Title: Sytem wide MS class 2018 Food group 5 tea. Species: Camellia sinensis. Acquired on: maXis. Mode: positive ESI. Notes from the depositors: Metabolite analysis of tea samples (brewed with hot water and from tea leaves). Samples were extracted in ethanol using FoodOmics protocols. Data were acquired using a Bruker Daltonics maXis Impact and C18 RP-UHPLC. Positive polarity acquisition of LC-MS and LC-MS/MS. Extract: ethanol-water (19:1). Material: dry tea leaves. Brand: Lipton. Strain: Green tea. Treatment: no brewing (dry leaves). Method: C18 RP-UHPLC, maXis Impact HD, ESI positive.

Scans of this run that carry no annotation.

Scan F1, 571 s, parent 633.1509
ProductMz    Relative
223.0658     2
633.1494     100

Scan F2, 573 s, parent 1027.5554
ProductMz    Relative
681.3476     6
959.5715     100
960.5736     70
961.5702     18
1025.7235    4

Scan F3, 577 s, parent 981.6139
ProductMz    Relative
697.3456     3
979.6069     2
981.6140     100

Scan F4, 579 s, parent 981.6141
ProductMz    Relative
697.3397     4
981.6133     100

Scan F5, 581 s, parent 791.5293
ProductMz    Relative
86.0936      3
184.0731     20
497.3070     3
535.2806     8
536.2934     4
609.4468     6
610.4567     4
621.3053     3
733.4347     3
734.4582     4
735.4600     4
791.5295     100

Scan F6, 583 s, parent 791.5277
ProductMz    Relative
184.0718     42
497.2974     6
535.2938     13
609.4504     10
611.4634     6
791.5289     100

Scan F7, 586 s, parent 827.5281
ProductMz    Relative
184.0730     14
519.2954     12
549.2961     8
760.4857     6
827.5305     100

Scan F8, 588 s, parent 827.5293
ProductMz    Relative
184.0683     7
519.2935     6
549.3065     6
760.4915     7
827.5294     100

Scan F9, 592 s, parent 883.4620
ProductMz    Relative
323.1997     2
547.2365     10
548.2378     4
579.2625     2
605.2346     16
606.2442     11
607.2559     46
608.2589     18
609.2640     2
879.5040     2
883.4609     100

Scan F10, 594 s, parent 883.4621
ProductMz    Relative
547.2366     8
548.2411     2
605.2346     12
606.2490     11
607.2543     33
608.2530     13
737.5371     2
857.5574     2
883.4616     100

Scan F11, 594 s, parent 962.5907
ProductMz    Relative
519.2916     2
681.3486     9
682.3445     3
683.3594     7
684.3679     3
736.4706     2
736.5339     5
737.5414     3
738.5336     2
760.4711     2
799.5334     2
959.5777     1
962.5901     100

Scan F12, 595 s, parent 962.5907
ProductMz    Relative
681.3481     9
683.3602     6
736.5333     17
737.5431     9
760.4883     4
761.5017     4
795.4914     5
796.5036     7
796.5624     5
959.5865     6
962.5880     100

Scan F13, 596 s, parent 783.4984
ProductMz    Relative
124.9977     6
184.0730     100
185.0794     7
195.0020     18
505.2798     12
506.2877     4
519.2911     8
520.2975     5
571.4705     6
611.4626     5
765.4825     5
766.4719     7
780.5398     7
781.5485     5
783.5029     98

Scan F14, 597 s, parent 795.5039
ProductMz    Relative
146.9818     3
184.0739     28
497.3124     3
517.2806     6
518.2827     4
519.2964     14
520.2897     3
613.4767     14
614.4912     4
736.5324     29
737.4752     19
737.5390     12
738.4664     5
738.5560     3
793.5442     11
795.4994     100

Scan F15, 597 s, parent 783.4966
ProductMz    Relative
184.0726     100
185.0764     7
195.0031     17
198.9738     4
505.2766     5
765.4644     5
766.4730     6
780.5581     10
781.5454     7
783.5031     28

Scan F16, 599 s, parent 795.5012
ProductMz    Relative
135.1142     7
184.0724     42
517.2796     12
519.2899     14
613.4816     28
614.4827     7
615.4826     5
736.5356     23
737.4715     14
737.5316     8
738.4775     8
738.5349     5
793.5512     6
795.5062     100

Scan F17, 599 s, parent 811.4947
ProductMz    Relative
184.0751     8
533.2740     23
534.2828     6
551.2756     6
809.5615     5
811.4937     100

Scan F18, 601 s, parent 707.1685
ProductMz    Relative
704.6107     3
707.1690     100

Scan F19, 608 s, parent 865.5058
ProductMz    Relative
519.2951     13
797.5183     100
798.5201     60
799.5244     13

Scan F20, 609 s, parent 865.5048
ProductMz    Relative
519.2906     8
559.2907     4
797.5188     100
798.5213     57
799.5223     10

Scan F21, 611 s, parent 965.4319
ProductMz    Relative
195.0844     17
519.2958     8
520.2966     7
797.5194     100
798.5216     50
799.5231     15
963.5951     6

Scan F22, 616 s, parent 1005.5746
ProductMz    Relative
778.5405     6
782.4763     7
804.5511     7
937.5874     100
938.5915     73
939.5921     16
940.5983     4

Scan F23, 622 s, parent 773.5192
ProductMz    Relative
146.9819     9
184.0725     79
495.2929     7
519.2949     11
595.4680     7
719.4695     6
773.5184     100

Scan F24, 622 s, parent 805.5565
ProductMz    Relative
86.0979      7
146.9821     100
164.9901     6
184.0769     5
263.2310     5
465.2388     6
599.5051     34
600.5109     11
618.4592     9
619.4624     9
620.4632     8
621.4854     69
622.4891     25
623.4962     9
742.4485     5
743.4540     4
745.4763     65
746.4833     29
747.4846     5
801.5645     14
802.5731     24
803.5663     12
805.5535     41

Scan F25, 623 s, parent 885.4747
ProductMz    Relative
605.2351     7
606.2322     5
607.2519     8
608.2524     6
885.4755     100

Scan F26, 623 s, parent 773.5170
ProductMz    Relative
124.9998     4
146.9808     9
184.0727     100
495.2949     6
519.2954     8
595.4730     7
719.4581     6
773.5170     56

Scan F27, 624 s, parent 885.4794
ProductMz    Relative
599.5110     4
605.2345     8
607.2497     8
885.4767     100

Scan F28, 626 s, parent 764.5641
ProductMz    Relative
164.0094     5
184.0713     2
195.0040     4
598.4954     1
619.4759     1
620.4731     3
621.4778     2
718.4524     3
761.4941     4
762.5023     2
764.5660     100

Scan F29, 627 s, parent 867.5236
ProductMz    Relative
519.2929     7
521.3094     9
741.4482     7
799.5342     100
800.5350     64
801.5344     18
802.5287     5
804.5475     6
821.5263     5
822.5165     4
865.5096     5

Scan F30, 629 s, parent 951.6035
ProductMz    Relative
184.0713     4
681.3444     4
682.3431     2
780.5428     1
781.1862     2
782.4650     3
786.4986     1
951.6024     100

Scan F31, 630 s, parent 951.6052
ProductMz    Relative
184.0725     10
681.3516     6
779.5401     6
780.5411     5
783.4550     5
783.5671     4
951.6020     100

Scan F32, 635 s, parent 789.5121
ProductMz    Relative
184.0741     2
195.0051     1
199.0212     1
489.2636     1
511.2876     6
512.2937     2
533.2739     9
534.2700     2
535.2860     1
613.4776     3
614.4792     2
655.4818     1
787.5360     8
789.5129     100

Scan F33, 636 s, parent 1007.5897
ProductMz    Relative
811.4854     6
837.5162     7
838.5109     5
939.6033     100
940.6045     75
941.6172     23
942.6161     4

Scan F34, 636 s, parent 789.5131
ProductMz    Relative
184.0703     2
335.2600     1
357.2409     1
483.2917     1
489.2800     1
505.2761     2
509.3117     2
511.2874     10
512.2888     3
513.2976     1
519.2859     1
533.2733     12
534.2753     4
535.2743     1
613.4831     4
614.4828     2
787.4540     1
787.5352     12
789.5131     100

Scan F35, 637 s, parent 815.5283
ProductMz    Relative
533.2711     6
534.2722     5
535.2886     11
536.2946     6
556.2586     4
811.4969     10
812.4937     29
813.4969     12
815.5258     100

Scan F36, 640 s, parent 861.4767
ProductMz    Relative
317.8768     3
583.2550     7
584.2542     4
605.2330     6
857.5676     10
858.0661     14
858.5758     23
859.0692     12
859.4602     4
859.5856     6
861.4752     100

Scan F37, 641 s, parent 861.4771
ProductMz    Relative
184.8872     2
283.0224     3
329.0246     2
583.2475     6
584.2580     3
605.2381     7
606.2444     3
857.5682     6
858.0756     11
858.5724     11
859.0798     12
859.5820     7
861.4787     100

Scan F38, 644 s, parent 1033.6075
ProductMz    Relative
861.4755     6
862.4814     6
965.6168     100
966.6218     66
967.6253     18

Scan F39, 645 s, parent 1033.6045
ProductMz    Relative
681.3450     6
861.4803     33
862.4852     31
863.4744     16
864.4820     8
965.6176     100
966.6232     65
967.6292     20
968.6298     6

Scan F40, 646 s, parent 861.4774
ProductMz    Relative
270.9851     1
301.2114     1
323.1985     1
583.2498     8
584.2559     4
605.2382     9
606.2333     3
775.5367     4
801.5490     7
802.5458     2
803.5729     1
858.0718     1
858.5778     2
859.0797     4
859.5659     2
861.4768     100

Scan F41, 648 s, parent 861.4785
ProductMz    Relative
270.9828     1
583.2502     7
584.2559     2
585.2483     1
605.2346     8
605.3160     1
606.2383     2
607.2480     1
801.5466     8
802.5519     5
803.5466     1
804.5459     1
858.0712     1
858.5742     2
859.0840     1
859.5689     1
861.4774     100

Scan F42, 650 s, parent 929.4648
ProductMz    Relative
605.2358     4
801.5503     6
802.5570     5
861.4793     100
862.4868     52
862.6450     4
863.4798     16

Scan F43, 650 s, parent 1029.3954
ProductMz    Relative
801.5590     5
861.4765     100
862.4796     50
863.4820     21

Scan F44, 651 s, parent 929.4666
ProductMz    Relative
861.4763     100
862.4791     49
862.6438     7
863.4819     16

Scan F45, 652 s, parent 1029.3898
ProductMz    Relative
583.2563     5
861.4762     100
862.4836     57
862.6362     6
863.4840     21
863.6368     4

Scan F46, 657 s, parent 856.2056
ProductMz    Relative
270.9816     15
583.2519     37
605.2352     63
802.1965     14
853.5722     15
854.5780     14
856.2050     100

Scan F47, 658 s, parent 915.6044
ProductMz    Relative
659.3580     6
660.3776     3
753.5447     2
778.5450     2
861.4752     7
862.4880     2
913.5810     1
915.6014     100

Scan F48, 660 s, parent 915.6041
ProductMz    Relative
635.2873     4
659.3644     8
660.3714     6
851.6420     4
861.4870     7
862.4802     7
915.6027     100

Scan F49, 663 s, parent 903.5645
ProductMz    Relative
317.8793     4
503.2490     9
521.2507     5
522.2669     4
537.2520     18
538.2565     38
539.2633     18
547.2299     4
565.2451     28
566.2462     14
581.2767     7
582.2813     9
607.2532     13
608.2531     13
624.2563     22
625.2645     89
626.2698     38
627.2618     5
799.5474     4
839.5172     4
840.5303     6
885.5532     19
886.5508     13
901.5923     24
903.5658     100

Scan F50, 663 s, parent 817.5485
ProductMz    Relative
519.2939     5
533.2737     13
539.3117     7
641.4891     4
815.5633     31
817.5428     100

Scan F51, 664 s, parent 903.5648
ProductMz    Relative
503.2475     11
521.2516     9
537.2471     19
538.2578     45
539.2563     13
565.2456     35
566.2500     14
581.2756     10
582.2739     5
606.2606     4
607.2598     14
608.2585     8
624.2627     8
625.2662     100
626.2672     43
627.2695     10
885.5542     25
886.5572     21
887.5799     4
901.5977     12
903.5623     98
